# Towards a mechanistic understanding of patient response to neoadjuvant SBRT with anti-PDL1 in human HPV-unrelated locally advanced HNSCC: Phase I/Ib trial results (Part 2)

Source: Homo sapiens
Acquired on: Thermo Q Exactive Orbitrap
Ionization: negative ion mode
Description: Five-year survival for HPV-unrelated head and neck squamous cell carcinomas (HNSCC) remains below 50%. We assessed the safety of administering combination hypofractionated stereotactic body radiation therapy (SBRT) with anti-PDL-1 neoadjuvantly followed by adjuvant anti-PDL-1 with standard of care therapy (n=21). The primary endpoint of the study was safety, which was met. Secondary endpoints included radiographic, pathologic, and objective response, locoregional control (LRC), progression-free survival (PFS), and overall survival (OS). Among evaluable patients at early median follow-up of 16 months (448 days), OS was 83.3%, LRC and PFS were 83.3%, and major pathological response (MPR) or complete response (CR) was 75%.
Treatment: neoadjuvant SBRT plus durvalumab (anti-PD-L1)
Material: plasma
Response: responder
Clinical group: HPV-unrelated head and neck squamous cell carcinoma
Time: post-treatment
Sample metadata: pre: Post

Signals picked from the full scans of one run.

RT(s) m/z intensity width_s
241 402.994 1.0e4 5
241 114.038 1.0e4 5
241 171.076 8.9e3 3
242 248.978 2.0e4 19
242 146.054 1.7e4 12
242 172.070 1.0e4 9
242 200.057 1.0e4 12
242 156.004 9.0e3 2
242 140.001 8.8e3 5
242 237.089 8.8e3 9
242 195.905 1.6e5 16
243 272.883 7.3e4 16
243 192.910 5.6e4 18
243 434.724 1.8e4 22
243 147.055 1.8e4 21
243 162.019 1.5e4 14
243 442.016 7.4e3 3
243 505.988 2.3e4 10
243 143.035 1.7e4 15
243 230.104 1.0e4 6
243 273.023 9.8e3 7
244 273.883 1.6e4 16
244 184.874 1.1e4 8
244 156.920 4.2e4 26
244 129.018 2.5e4 11
244 129.044 1.5e4 22
244 228.088 1.4e4 14
244 141.984 1.0e4 23
244 369.982 8.0e3 5
244 105.044 2.2e5 30
244 131.035 1.4e5 13
244 213.001 1.0e5 16
244 176.983 8.8e4 15
244 100.984 8.5e4 13
244 104.024 6.2e4 20
244 138.909 4.2e4 13
244 74.960 3.2e4 17
244 196.909 3.1e4 26
244 115.029 2.9e4 26
244 128.003 2.8e4 11
244 234.983 2.3e4 13
244 174.066 2.2e4 14
244 94.924 2.0e4 13
244 169.051 1.7e4 14
244 220.913 1.6e4 12
244 178.972 1.6e4 19
244 196.062 1.4e4 12
244 169.011 1.3e4 19
244 162.077 1.3e4 14
244 103.029 1.3e4 22
244 136.990 1.2e4 21
244 219.088 1.2e4 21
244 172.051 1.1e4 14
244 232.083 1.0e4 13
244 111.038 1.0e4 15
244 142.995 8.0e3 6
244 218.068 7.4e3 10
245 99.005 1.5e5 12
245 116.971 3.6e4 12
245 110.043 3.5e4 23
245 181.008 3.0e4 9
245 178.902 2.6e4 9
245 280.989 2.3e4 13
245 188.938 1.9e4 8
245 194.988 1.6e4 10
245 154.927 1.4e4 17
245 118.968 1.3e4 12
245 128.979 1.1e4 7
245 200.910 7.8e3 4
245 204.970 3.5e4 6
245 76.957 1.4e4 22
245 114.988 8.1e3 15
246 166.993 5.5e4 10
246 190.954 4.0e4 9
246 202.073 2.7e4 13
246 214.073 1.7e4 12
246 182.988 1.2e4 10
246 222.936 1.1e4 8
246 209.004 1.1e4 6
246 196.072 9.3e3 13
246 151.061 2.3e4 17
246 180.925 2.0e4 7
246 295.004 1.8e4 12
246 159.030 1.7e4 17
246 174.886 1.7e4 13
246 246.981 1.4e4 7
246 155.035 1.2e4 11
246 190.887 1.2e4 20
246 196.868 1.0e4 12
246 123.007 8.7e3 20
246 215.093 8.5e3 13
247 134.035 1.9e5 21
247 163.061 1.2e5 15
247 134.972 1.2e5 15
247 149.046 5.8e4 17
247 135.055 5.4e4 17
247 162.959 4.2e4 10
247 187.062 3.9e4 16
247 232.965 2.7e4 9
247 104.952 2.2e4 14
247 113.988 2.2e4 13
247 150.961 1.8e4 8
247 164.977 1.7e4 7
247 153.066 1.6e4 19
247 198.965 1.6e4 9
247 228.931 1.6e4 8
247 160.062 1.5e4 16
247 190.061 1.5e4 15
247 259.007 1.4e4 12
247 270.960 1.4e4 11
247 167.056 1.4e4 16
247 204.088 1.3e4 15
247 203.056 1.2e4 13
247 166.956 1.2e4 5
247 156.990 1.1e4 7
247 110.968 9.8e3 5
247 93.021 8.4e3 6
247 149.082 8.3e3 4
247 178.072 8.2e3 3
247 218.949 3.7e4 9
247 92.926 2.4e4 18
247 254.961 2.1e4 16
247 108.044 1.8e4 19
247 199.062 1.2e4 14
247 208.920 1.0e4 7
247 152.977 7.2e4 10
247 111.055 3.3e4 19
247 180.972 1.7e4 10
247 142.974 1.6e4 10
247 176.057 1.0e4 12
248 148.050 1.8e5 18
248 102.955 6.5e4 13
248 178.061 4.1e4 16
248 98.043 1.4e4 23
248 207.088 1.1e4 15
248 165.066 9.2e3 5
248 149.071 8.2e3 9
248 162.967 2.1e5 15
248 175.061 6.7e4 15
248 160.050 5.0e4 15
248 144.922 3.6e4 19
248 164.956 2.9e4 14
248 206.897 2.8e4 11
248 184.949 2.7e4 10
248 152.938 2.5e4 17
248 240.945 2.5e4 15
248 191.056 2.3e4 17
248 180.077 2.2e4 13
248 156.954 2.2e4 10
248 128.958 1.9e4 12
248 168.077 1.7e4 13
248 158.035 1.6e4 17
248 118.950 1.5e4 17
248 188.057 1.5e4 16
248 178.962 1.4e4 10
248 184.915 1.3e4 11
248 157.011 1.2e4 12
248 164.010 1.2e4 28
248 154.935 1.2e4 13
248 122.974 1.2e4 26
248 139.061 1.2e4 15
248 156.964 9.4e3 7
248 230.104 8.0e3 3
248 253.217 6.8e3 4
249 218.963 9.3e3 21
249 162.018 8.9e3 20
250 116.042 8.8e3 11
250 163.050 1.2e4 12
250 312.927 9.7e3 9
251 163.966 1.1e4 13
251 126.066 9.2e3 4
251 83.012 7.5e3 7
251 140.985 1.9e5 29
251 121.039 1.1e5 19
251 98.034 7.1e4 21
251 94.028 5.0e4 20
251 151.050 3.8e4 29
251 231.937 3.2e4 16
251 179.056 3.2e4 15
251 193.072 2.6e4 19
251 173.956 2.5e4 36
251 137.045 2.3e4 19
251 176.045 2.1e4 10
251 169.061 2.1e4 19
251 85.039 2.0e4 24
251 149.034 1.9e4 13
251 157.061 1.9e4 15
251 177.041 1.4e4 20
251 181.072 1.2e4 15
251 217.072 1.0e4 17
251 176.935 9.8e3 9
251 196.894 9.7e3 4
251 130.956 9.0e3 7
251 131.081 8.9e3 6
251 155.946 7.9e3 13
251 187.888 6.9e3 4
251 166.061 4.6e4 22
251 84.019 2.8e4 16
251 238.833 1.8e4 18
251 194.939 1.8e4 15
251 145.097 1.0e4 15
251 140.001 9.6e3 9
251 164.888 9.0e3 3
251 220.083 7.2e3 5
252 147.019 7.8e3 40
253 92.013 1.1e4 15
253 142.061 1.1e4 13
253 290.945 9.5e3 7
253 256.846 7.1e3 9
254 112.050 1.5e4 18
254 115.002 1.0e4 4
254 97.028 8.1e3 5
254 145.039 7.6e3 3
254 130.058 6.4e3 7
254 183.102 6.4e3 6
255 161.011 1.0e4 6
255 402.994 8.4e3 21
255 191.093 6.0e3 3
255 122.071 5.9e3 2
255 125.927 6.1e3 10
255 142.982 5.8e3 8
256 129.044 5.8e3 3
256 109.022 5.5e3 6
257 98.011 7.6e3 4
257 133.922 6.5e3 12
258 196.894 6.9e3 24
259 131.045 9.3e3 12
259 115.001 8.4e3 8
259 264.952 5.8e3 3
259 256.865 6.7e3 20
260 189.041 6.5e3 4
260 103.029 6.5e3 3
260 290.945 5.9e3 5
260 281.248 6.4e3 2
260 266.834 6.4e3 5
260 125.023 6.2e3 6
261 198.953 1.4e4 8
261 107.995 9.2e3 2
261 181.072 6.4e3 5
261 131.081 5.9e3 17
261 209.067 5.6e3 15
261 144.065 5.3e3 5
261 96.976 2.6e4 5
261 98.011 7.0e3 13
261 214.948 5.7e3 14
262 145.014 7.1e3 5
262 164.963 5.3e3 5
262 139.039 5.4e3 7
263 178.858 6.3e3 5
264 131.045 1.1e4 5
264 115.002 9.3e3 18
264 83.049 6.5e3 4
264 134.046 6.3e3 23
264 169.122 6.1e3 27
264 152.034 5.9e3 7
264 118.028 5.7e3 8
264 377.005 5.4e3 4
264 172.141 4.5e3 4
265 96.976 2.3e4 12
265 212.849 7.0e3 19
265 106.048 6.1e3 4
265 174.860 6.1e3 20
265 294.830 5.7e3 6
265 188.904 5.6e3 3
265 158.046 5.2e3 8
265 75.027 4.8e3 3
265 272.860 4.6e3 2
265 142.995 4.3e3 3
265 143.035 7.5e3 24
265 145.014 6.3e3 7
265 86.006 5.5e3 21
266 144.019 6.3e3 20
266 100.924 4.5e3 5
266 106.003 4.5e3 5
266 145.024 4.2e3 5
267 168.077 4.8e3 3
267 131.045 1.1e4 10
267 76.011 5.4e3 9
267 139.075 5.1e3 3
268 150.001 5.4e3 6
268 79.016 4.6e3 5
269 178.858 4.7e3 2
269 153.091 4.2e3 2
270 153.055 6.9e3 5
270 110.969 6.2e3 12
270 174.066 5.9e3 14
271 124.058 6.6e3 7
271 170.081 5.3e3 13
272 111.038 6.9e3 6
272 106.048 6.1e3 7
272 116.042 6.0e3 13
272 133.013 5.4e3 17
272 133.922 5.4e3 7
272 134.023 4.6e3 5
272 168.077 4.2e3 2
272 100.014 6.3e3 26
272 150.001 4.7e3 4
273 131.035 1.7e4 2
273 93.000 4.7e3 2
274 377.005 5.5e3 5
274 125.928 5.1e3 5
274 254.961 5.1e3 3
274 142.982 4.7e3 7
274 202.072 4.7e3 12
274 154.013 4.4e3 3
274 195.051 4.3e3 5
275 116.070 6.1e3 21
275 171.076 5.8e3 16
275 158.046 5.7e3 2
275 242.825 5.0e3 3
275 148.039 4.6e3 6
275 172.141 5.0e3 4
276 131.045 8.7e3 2
277 96.976 2.0e4 3
277 136.897 1.1e4 4
277 161.099 4.2e3 11
277 145.061 7.2e3 29
277 177.859 6.6e3 19
277 110.071 5.7e3 10
277 173.056 4.8e3 10
277 190.061 4.5e3 3
278 79.016 6.4e3 10
278 152.034 6.1e3 11
278 168.077 6.0e3 10
278 142.995 4.2e3 6
278 76.011 5.6e3 14
278 165.077 5.0e3 15
278 164.010 7.2e3 7
278 163.025 5.8e3 2
278 148.014 4.9e3 6
278 158.045 3.9e3 3
279 201.077 4.9e3 13
279 122.966 4.8e3 4
279 131.035 1.7e4 6
280 154.935 5.3e3 5
280 138.055 4.8e3 14
280 243.909 4.4e3 6
281 377.005 6.2e3 3
281 156.954 6.0e3 10
281 338.988 5.3e3 5
281 164.082 5.3e3 8
281 150.001 5.3e3 7
281 92.013 5.1e3 9
281 129.988 4.9e3 4
281 121.059 4.3e3 6
281 183.066 4.3e3 11
281 131.035 1.7e4 7
281 106.003 6.3e3 10
281 93.000 5.7e3 22
281 156.000 5.6e3 10
281 96.031 5.3e3 10
281 165.066 5.3e3 4
281 181.072 4.8e3 10
281 213.149 4.5e3 5
281 178.858 4.4e3 6
282 172.141 5.4e3 13
282 158.089 4.2e3 4
282 117.019 5.6e3 5
283 203.056 6.3e3 15
283 391.020 5.6e3 10
283 402.994 5.3e3 6
283 168.988 4.8e3 4
283 146.960 4.6e3 7
283 81.008 4.6e3 9
283 139.075 4.3e3 5
283 160.938 4.3e3 6
283 131.081 4.2e3 6
283 102.063 4.2e3 4
283 131.045 1.0e4 10
283 180.972 6.5e3 3
283 196.072 5.7e3 4
283 114.935 5.6e3 3
283 209.067 5.6e3 13
283 190.887 5.4e3 3
283 174.860 4.3e3 3
285 184.915 4.2e3 4
286 184.954 5.1e3 6
286 112.022 4.5e3 5
286 109.022 4.3e3 4
286 161.034 3.9e3 3
287 199.921 3.7e3 5
288 145.014 6.4e3 13
288 83.995 4.4e3 2
288 114.042 4.0e3 4
289 131.035 1.7e4 4
289 79.016 6.6e3 11
289 221.957 6.1e3 9
289 150.001 5.3e3 7
289 93.020 5.1e3 10
289 124.002 4.4e3 10
289 155.035 4.1e3 5
289 377.005 6.0e3 11
289 129.988 5.3e3 11
289 348.998 4.7e3 5
289 124.058 4.7e3 18
289 148.039 4.6e3 5
290 142.019 4.4e3 8
290 180.972 4.4e3 3
290 202.073 3.8e3 4
290 243.909 4.1e3 11
